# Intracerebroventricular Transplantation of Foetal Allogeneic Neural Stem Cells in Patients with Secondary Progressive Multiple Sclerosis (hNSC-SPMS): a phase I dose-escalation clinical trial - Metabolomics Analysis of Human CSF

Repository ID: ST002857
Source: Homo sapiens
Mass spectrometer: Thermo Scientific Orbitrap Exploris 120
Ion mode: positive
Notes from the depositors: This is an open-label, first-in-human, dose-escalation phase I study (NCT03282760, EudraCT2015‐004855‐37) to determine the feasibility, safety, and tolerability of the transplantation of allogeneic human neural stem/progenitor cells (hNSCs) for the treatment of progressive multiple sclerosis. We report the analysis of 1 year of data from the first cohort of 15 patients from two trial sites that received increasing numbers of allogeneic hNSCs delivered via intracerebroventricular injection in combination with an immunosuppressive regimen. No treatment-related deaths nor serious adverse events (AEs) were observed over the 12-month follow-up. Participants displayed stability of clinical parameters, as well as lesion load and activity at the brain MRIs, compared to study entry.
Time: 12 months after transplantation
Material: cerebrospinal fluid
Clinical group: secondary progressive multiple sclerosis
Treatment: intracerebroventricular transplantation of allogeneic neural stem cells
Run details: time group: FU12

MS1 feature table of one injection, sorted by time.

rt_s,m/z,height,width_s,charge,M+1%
40,662.5315,5.8e5,1,-,-
40,514.6582,5.6e5,1,-,-
40,668.5229,5.6e5,1,-,-
40,396.7437,5.4e5,1,-,-
40,794.4687,5.0e5,1,-,-
40,516.6552,5.0e5,1,-,-
40,574.6138,5.0e5,1,-,-
40,458.6966,5.0e5,1,-,-
40,338.7850,4.9e5,1,-,-
40,142.9005,4.8e5,1,-,-
40,214.8360,4.0e5,2,-,-
40,504.6754,3.8e5,1,-,-
40,212.8389,3.6e5,2,-,-
40,572.6168,3.3e5,1,-,-
40,446.7166,2.9e5,1,-,-
40,496.6436,2.2e5,1,-,-
40,374.9449,1.9e5,1,-,-
40,434.9008,1.1e5,1,-,-
41,446.6705,7.9e5,2,-,-
41,306.9575,7.9e5,2,-,-
41,364.9161,7.8e5,1,-,-
41,610.5640,7.8e5,1,-,-
41,552.6053,7.5e5,1,-,-
41,504.8716,7.5e5,1,-,-
41,424.8718,7.3e5,1,-,-
41,506.6263,6.9e5,1,-,-
41,778.4487,6.9e5,1,-,-
41,274.7918,5.9e5,1,-,-
41,544.6170,5.8e5,1,-,-
41,386.7148,5.5e5,2,-,-
41,504.6293,5.4e5,1,-,-
41,540.7916,5.3e5,2,-,-
41,502.8745,5.2e5,1,-,-
41,564.5851,5.1e5,1,-,-
41,422.8748,5.1e5,1,-,-
41,724.4841,5.1e5,1,-,-
41,378.7291,5.0e5,2,-,-
41,450.6648,4.8e5,2,-,-
41,332.7504,4.6e5,1,-,-
41,798.4167,4.6e5,1,-,-
41,444.6735,4.4e5,1,-,-
41,722.4871,4.3e5,1,-,-
41,328.7563,4.2e5,1,-,-
41,508.6235,4.2e5,2,-,-
41,542.7863,4.1e5,1,-,-
41,602.5757,4.1e5,1,-,-
41,250.9959,3.9e5,2,-,-
41,271.0399,3.8e5,1,-,-
41,566.5821,3.8e5,1,-,-
41,185.0420,3.8e5,4,-,-
41,562.5878,3.8e5,1,-,-
41,800.4140,3.7e5,1,-,-
41,726.4813,3.6e5,1,-,-
41,796.4199,3.6e5,1,-,-
41,316.9863,3.5e5,2,-,-
41,622.5438,3.4e5,1,-,-
41,600.7451,3.2e5,1,-,-
41,624.5407,3.2e5,1,-,-
41,788.4345,3.1e5,1,-,-
41,426.8687,3.1e5,1,-,-
41,658.7056,3.1e5,2,-,-
41,506.8683,3.0e5,1,-,-
41,554.6021,2.9e5,1,-,-
41,620.5470,2.8e5,1,-,-
41,368.9103,2.7e5,2,-,-
41,612.5608,2.6e5,1,-,-
41,720.4901,2.4e5,1,-,-
41,898.3600,2.4e5,1,-,-
41,538.7922,2.3e5,1,-,-
41,502.6321,2.2e5,1,-,-
41,320.7705,2.1e5,1,-,-
41,626.5382,1.9e5,1,-,-
41,259.0277,1.8e5,2,-,-
41,150.0137,1.3e5,2,-,-
41,846.5887,7.3e5,1,-,-
41,152.0318,7.3e5,1,-,-
41,728.6746,7.1e5,1,-,-
41,786.4369,6.8e5,1,-,-
41,614.7543,6.8e5,1,-,-
41,308.9546,6.0e5,2,-,-
41,550.8045,6.0e5,1,-,-
41,904.5472,5.8e5,1,-,-
41,788.6302,5.8e5,1,-,-
41,730.6714,5.7e5,1,-,-
41,482.8304,5.6e5,2,-,-
41,608.7633,5.6e5,1,-,-
41,842.5943,5.5e5,1,-,-
41,322.9639,5.5e5,1,-,-
41,726.6773,5.4e5,1,-,-
41,848.5858,5.3e5,1,-,-
41,784.6357,4.9e5,1,-,-
41,484.8275,4.8e5,1,-,-
41,666.7217,4.0e5,1,-,-
41,247.1651,3.9e5,1,-,-
41,480.8335,3.9e5,2,-,-
41,328.9986,3.8e5,1,-,-
41,556.7955,3.7e5,1,-,-
41,674.7098,3.5e5,1,-,-
41,900.5529,3.2e5,1,-,-
41,510.8165,2.7e5,1,-,-
41,170.9697,2.3e5,1,-,-
41,512.8140,2.3e5,1,-,-
41,732.6690,2.2e5,1,-,-
41,602.7421,1.8e5,1,-,-
41,221.9880,1.8e5,1,-,-
41,143.0320,1.6e5,1,-,-
41,337.9053,1.5e5,1,-,-
41,90.0550,6.3e5,1,-,-
41,231.1451,5.7e5,1,-,-
41,436.8840,5.1e5,1,-,-
41,211.0189,4.1e5,1,-,-
41,616.9478,4.1e5,1,-,-
41,434.8871,3.7e5,1,-,-
42,316.1115,7.1e5,1,-,-
42,499.0334,6.6e5,1,-,-
42,332.0952,5.8e5,2,-,-
42,152.0221,5.6e5,1,-,-
42,127.0391,4.5e5,68,-,-
42,129.0660,4.5e5,1,-,-
42,501.0304,3.8e5,1,-,-
42,354.0771,3.5e5,2,-,-
42,87.0442,3.3e5,1,-,-
42,296.9255,3.2e5,2,-,-
42,87.0805,3.0e5,1,-,-
42,233.0630,2.8e5,2,-,-
42,276.1189,2.8e5,1,-,-
42,145.0472,2.1e5,1,-,-
42,412.0357,1.8e5,2,-,-
42,238.9670,5.9e5,2,-,-
42,249.1557,4.5e5,1,-,-
42,310.1132,3.2e5,2,-,-
42,245.1357,2.7e5,1,-,-
42,133.0738,2.2e5,1,-,-
42,170.0326,2.1e5,1,-,-
42,335.0947,1.9e5,2,-,-
42,162.9977,1.8e5,2,-,-
42,292.1027,1.3e5,2,-,-
42,268.0903,1.2e5,2,-,-
42,579.1714,1.1e5,2,-,-
42,277.0894,8.7e4,2,-,-
42,146.1175,3.4e5,1,-,-
42,505.1527,9.0e4,2,-,-
42,148.0604,7.3e5,1,-,-
42,314.0846,7.2e5,1,-,-
42,247.0924,7.2e5,2,-,-
42,171.1127,7.0e5,1,-,-
42,261.1444,6.9e5,1,-,-
42,244.0791,6.6e5,2,-,-
42,233.1132,6.5e5,1,-,-
42,165.0546,6.0e5,1,-,-
42,257.0743,5.9e5,1,-,-
42,247.1288,5.7e5,1,-,-
42,283.1399,5.2e5,1,-,-
42,158.1175,5.1e5,1,-,-
42,256.0928,4.9e5,1,-,-
42,274.0921,4.8e5,1,-,-
42,290.1598,4.8e5,1,-,-
42,144.1019,4.8e5,1,-,-
42,176.1280,4.1e5,1,-,-
42,246.0906,3.9e5,1,-,-
42,217.1546,3.9e5,1,-,-
42,173.0420,3.8e5,1,-,-
42,246.1084,3.6e5,2,-,-
42,228.0867,3.3e5,1,-,-
42,217.1294,3.3e5,1,-,-
42,224.1280,3.1e5,1,-,-
42,152.0473,3.1e5,2,-,-
42,131.1180,3.0e5,1,-,-
42,194.1175,2.7e5,1,-,-
42,189.0733,2.5e5,1,-,-
42,190.0709,2.5e5,1,-,-
42,148.0968,2.4e5,1,-,-
42,212.9995,2.3e5,1,-,-
42,357.1516,2.3e5,1,-,-
42,274.9539,2.1e5,1,-,-
42,192.0242,1.9e5,1,-,-
42,174.1124,1.9e5,1,-,-
42,269.0743,1.9e5,1,-,-
42,102.1279,1.8e5,2,-,-
42,289.0407,1.8e5,1,-,-
42,129.0547,1.7e5,2,-,-
42,349.0617,1.7e5,1,-,-
42,178.0862,1.7e5,1,-,-
42,157.0132,1.6e5,1,-,-
42,226.0451,1.6e5,1,-,-
42,172.1331,1.4e5,1,-,-
42,186.0760,1.2e5,2,-,-
42,176.0658,7.5e4,1,-,-
43,211.0688,7.5e5,1,-,-
43,245.0767,6.9e5,1,-,-
43,232.1543,6.3e5,1,-,-
43,305.0978,5.6e5,1,-,-
43,153.0407,5.2e5,1,-,-
43,291.0699,4.9e5,1,-,-
43,284.0740,3.9e5,1,-,-
43,186.1124,3.1e5,1,-,-
43,146.0812,2.5e5,2,-,-
43,148.0427,2.5e5,1,-,-
43,193.0971,2.5e5,2,-,-
43,94.0653,2.3e5,2,-,-
43,153.0658,2.2e5,1,-,-
43,115.0503,2.0e5,1,-,-
43,174.0137,1.9e5,1,-,-
43,113.0347,1.8e5,1,-,-
43,218.9875,1.8e5,1,-,-
43,106.0500,1.6e5,2,-,-
43,139.0503,1.5e5,1,-,-
43,165.0134,1.5e5,1,-,-
43,273.0482,1.2e5,1,-,-
43,224.0632,1.1e5,67,-,-
43,99.5124,1.1e5,2,-,-
43,142.0863,1.1e5,1,-,-
43,79.0212,1.1e5,1,-,-
43,158.0812,7.1e4,4,-,-
43,212.0529,6.9e4,2,-,-
43,217.1046,6.0e5,1,-,-
43,242.9820,3.5e5,1,-,-
43,343.2116,3.0e5,82,-,-
43,102.0551,2.8e5,6,-,-
43,173.0784,2.6e5,1,-,-
43,272.0198,2.6e5,1,-,-
43,231.0838,2.4e5,2,-,-
43,86.0601,2.0e5,1,-,-
43,260.1063,1.9e5,1,-,-
43,128.0707,1.9e5,5,-,-
43,168.0634,1.9e5,1,-,-
43,256.2635,1.5e5,67,-,-
43,297.2425,1.4e5,86,-,-
43,87.0918,1.1e5,2,-,-
43,269.1384,9.8e4,67,-,-
43,132.9872,7.8e5,1,-,-
43,271.2268,4.7e5,68,-,-
43,261.1308,3.0e5,3,-,-
43,477.1464,2.9e5,11,1,34
43,210.0500,1.6e5,1,-,-
43,285.2424,1.2e5,22,-,-
43,373.0249,1.2e5,1,-,-
43,126.0551,1.1e5,7,-,-
43,183.0864,1.1e5,2,-,-
43,124.0394,9.8e4,5,-,-
43,195.1227,9.6e4,2,-,-
43,176.0293,9.0e4,1,-,-
43,233.9821,7.6e4,1,-,-
43,239.1489,7.8e4,4,-,-
43,308.8787,7.7e4,1,-,-
43,552.8016,7.7e4,2,-,-
43,265.9980,5.4e4,2,-,-
43,616.9480,5.2e4,1,-,-
43,265.0232,4.9e4,2,-,-
43,364.9162,4.6e4,2,-,-
44,256.8207,6.1e5,4,-,-
44,254.8237,4.9e5,4,-,-
44,593.1580,1.7e5,88,-,-
44,430.6967,1.1e5,5,-,-
44,272.7946,6.7e4,3,-,-
44,260.8148,6.5e4,4,-,-
44,220.1179,6.4e4,2,-,-
44,441.1885,5.2e4,4,-,-
44,318.7735,4.8e4,5,-,-
44,270.7976,4.8e4,3,-,-
44,610.7606,4.6e4,3,-,-
44,142.9006,3.9e4,3,-,-
44,316.7764,1.5e5,5,-,-
44,312.7823,1.4e5,5,-,-
44,432.6937,1.1e5,5,-,-
44,205.0970,6.7e4,4,-,-
44,490.6524,6.5e4,5,-,-
44,199.1805,5.7e4,11,-,-
44,488.6554,5.6e4,5,-,-
44,428.6995,5.2e4,5,-,-
44,612.7574,4.5e4,2,-,-
44,170.9698,6.4e4,4,-,-
44,187.1263,5.5e4,65,-,-
44,185.1284,1.4e5,3,-,-
44,275.1101,1.3e5,3,-,-
44,376.7321,6.9e4,4,-,-
45,434.6907,6.7e4,4,-,-
45,188.0706,5.8e4,4,-,-
45,582.2076,6.5e4,4,-,-
46,204.9614,6.5e4,2,-,-
46,147.0029,1.4e5,2,-,-
46,125.0711,6.0e4,5,-,-
46,262.9201,4.9e4,2,-,-
46,322.8758,3.9e4,2,-,-
47,338.9209,4.4e4,4,-,-
47,491.1620,3.9e4,7,-,-
47,258.9801,3.7e5,4,1,8
47,132.9873,9.3e4,4,-,-
47,252.9721,4.7e4,5,-,-
47,316.9388,1.8e5,4,-,-
47,318.9359,6.4e4,4,-,-
47,203.9747,4.4e4,8,-,-
48,172.9563,5.3e5,9,-,-
48,131.9299,9.8e4,10,-,-
48,99.0137,7.3e4,1,-,-
48,175.9545,7.1e4,9,-,-
48,324.7346,4.9e4,5,-,-
48,170.9610,3.9e4,6,-,-
48,174.9567,1.1e5,11,-,-
49,174.9534,1.7e5,9,-,-
49,90.0083,5.8e4,2,-,-
49,94.0452,2.0e5,5,-,-
49,149.9404,8.0e4,10,-,-
49,110.5218,5.9e4,2,-,-
49,143.0396,5.3e4,5,-,-
49,167.0128,4.2e4,10,-,-
49,145.9899,4.1e4,5,-,-
50,82.5372,7.3e5,7,-,-
50,108.0152,4.3e4,4,-,-
50,90.0084,6.9e4,2,-,-
50,134.0393,4.8e4,5,-,-
50,99.0139,1.6e5,2,-,-
50,73.5318,1.2e5,6,-,-
50,105.5201,6.3e4,6,-,-
50,99.0126,4.7e4,7,-,-
50,182.0291,4.6e4,5,-,-
50,177.0083,4.6e4,5,-,-
50,83.5359,7.8e4,7,-,-
50,127.9795,6.8e4,5,-,-
50,109.0226,4.4e4,6,-,-
51,214.0035,7.0e4,6,-,-
51,158.9977,5.4e4,4,-,-
51,186.0086,5.5e4,5,-,-
51,106.5203,4.2e4,5,-,-
52,126.9716,1.6e5,5,-,-
52,149.9559,5.6e4,4,-,-
52,185.9833,1.1e5,53,-,-
52,170.9816,9.5e4,5,-,-
52,162.9926,5.6e4,5,-,-
52,190.9875,1.8e5,5,-,-
52,303.8837,4.4e4,3,-,-
53,137.9876,1.5e5,5,-,-
53,158.0029,1.4e5,6,-,-
53,186.9927,1.0e5,6,-,-
53,142.9665,9.9e4,5,-,-
53,173.9803,7.1e4,5,-,-
53,169.9773,7.6e4,12,-,-
53,204.1230,4.9e5,2,1,10
53,158.9613,2.7e5,4,-,-
53,143.9590,5.3e4,13,-,-
54,173.0420,2.6e5,1,-,-
54,135.0030,1.2e5,3,-,-
54,211.0689,1.0e5,1,-,-
54,353.2663,8.7e4,13,-,-
54,115.0504,7.8e4,3,-,-
54,90.0084,7.7e4,5,-,-
54,189.0870,6.5e4,1,-,-
54,217.0032,5.9e4,5,-,-
54,161.9696,4.8e4,56,-,-
54,140.9872,2.6e5,4,-,-
54,230.9825,1.9e5,4,1,13
54,101.0117,4.4e4,6,-,-
54,233.9821,4.4e5,2,1,8
54,133.0319,3.0e5,1,-,-
54,166.0723,2.4e5,1,-,-
54,275.0087,8.3e4,3,-,-
54,283.1401,8.1e4,1,-,-
54,251.9927,8.0e4,2,-,-
54,355.2844,4.1e4,58,-,-
54,202.9875,3.9e4,4,-,-
54,159.0277,7.2e5,1,-,-
54,247.1288,7.1e5,1,-,-
54,262.1285,6.6e5,1,-,-
54,157.0132,5.6e5,1,-,-
54,212.0078,5.2e5,1,-,-
54,409.0194,4.1e5,1,-,-
54,429.0252,3.9e5,1,-,-
54,139.0026,3.5e5,1,-,-
54,393.9829,3.2e5,1,-,-
54,204.0190,3.0e5,1,-,-
54,148.0427,2.8e5,2,-,-
54,229.1547,2.7e5,1,-,-
54,290.9784,2.6e5,1,-,-
54,291.9760,2.2e5,1,-,-
54,145.5128,2.1e5,1,-,-
54,435.9773,1.7e5,1,-,-
54,307.0241,1.4e5,1,-,-
54,476.3220,1.3e5,3,1,30
54,415.9649,1.2e5,1,-,-
54,154.5181,1.2e5,1,-,-
54,137.5241,1.2e5,1,-,-
54,328.9834,1.1e5,1,-,-
54,157.0208,1.1e5,1,-,-
54,224.1281,1.0e5,4,-,-
54,233.1133,8.8e4,1,-,-
54,338.9856,8.5e4,1,-,-
54,125.0711,8.4e4,1,-,-
54,305.9673,8.3e4,1,-,-
54,460.9628,8.1e4,1,-,-
54,297.9712,7.6e4,1,-,-
54,333.9822,7.3e4,1,-,-
54,123.0554,7.2e4,5,-,-
54,334.9657,7.0e4,2,-,-
54,344.2149,6.9e4,65,-,-
54,176.0282,5.6e4,1,-,-
54,286.9833,5.3e4,1,-,-
54,252.9721,5.0e4,2,-,-
54,295.2268,4.6e4,65,-,-
55,223.0636,7.5e5,68,1,7
55,113.0347,3.9e5,1,-,-
